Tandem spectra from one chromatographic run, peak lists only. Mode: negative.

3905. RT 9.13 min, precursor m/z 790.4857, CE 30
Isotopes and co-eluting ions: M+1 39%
strong (>30%): 112.9845 302.8289 336.9092 385.9986 403.1412 722.5500 773.4888
medium (5-30%): 62.0692 103.9549 126.9623 127.0416 292.7812 324.3794 407.8396 424.7010 511.1918 657.0867 739.8069

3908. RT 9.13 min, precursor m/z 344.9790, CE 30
strong (>30%): 59.9839 74.1050 79.0722 85.0045 97.0499 119.0298 163.1608 194.1825 215.0568 216.9952 280.9831 302.8250 325.0885

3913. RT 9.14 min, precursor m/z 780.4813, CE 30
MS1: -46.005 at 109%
strong (>30%): 61.9537 102.9343 152.9948 186.0466 255.2324 258.1564 302.8342 349.2741 416.3513

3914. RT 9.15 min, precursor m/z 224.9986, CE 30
strong (>30%): 111.0052 214.9995 224.9989
medium (5-30%): 53.9428 129.8746 181.0076 192.8893 215.0102

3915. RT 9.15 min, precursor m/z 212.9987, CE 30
strong (>30%): 168.9886
medium (5-30%): 118.9231
weak (<5%): 52.0748 59.0415 68.9945 69.9459 109.0662 163.8560 166.9932 167.9096

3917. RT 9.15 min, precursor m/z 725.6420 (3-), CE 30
strong (>30%): 174.8466 175.0481 205.2014 213.5196 214.7186 214.7277 299.2931 302.8233 302.8420 313.6267 341.0276 349.9139 356.5877 380.5643 381.6180 461.0818 478.1898 498.8960 506.1985 774.3913 1282.5928 1455.2347 1457.5793 2016.4392

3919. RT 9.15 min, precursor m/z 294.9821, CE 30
strong (>30%): 213.1024 213.1169 230.9860
medium (5-30%): 51.9570 213.1410 280.1455

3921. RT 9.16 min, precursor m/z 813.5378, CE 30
strong (>30%): 112.9843 302.8305
medium (5-30%): 81.9479 213.0721 269.9533 281.2475 429.8939 663.2521

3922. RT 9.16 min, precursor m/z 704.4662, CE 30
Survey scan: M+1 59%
strong (>30%): 62.0502 193.9088 293.9033 296.2530 302.8246 313.2731 314.0605 318.2570 322.2819 390.3755 679.0212

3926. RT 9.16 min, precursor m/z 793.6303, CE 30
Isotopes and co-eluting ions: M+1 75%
strong (>30%): 62.0692 71.9310 112.9845 302.8194 302.8415 443.8842 567.0704 702.5358 715.2604 791.4957

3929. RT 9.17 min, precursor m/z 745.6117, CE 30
strong (>30%): 168.0423 253.2172 281.2486 685.5291
medium (5-30%): 78.9579 302.8222 302.8443
weak (<5%): 188.9032 279.2323 447.3015 468.9435

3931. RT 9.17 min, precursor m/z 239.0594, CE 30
strong (>30%): 195.1388 223.0280
medium (5-30%): 154.0621 184.1707 228.7622

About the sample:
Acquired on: Thermo Q Exactive HF-X Orbitrap
Run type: pooled QC
Method: data-dependent MS2, negative mode
Run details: chromatography: Reversed phase; Thermo Accucore C30 (150 x 2.1mm,2.6um); material: Hep3B Cells
Data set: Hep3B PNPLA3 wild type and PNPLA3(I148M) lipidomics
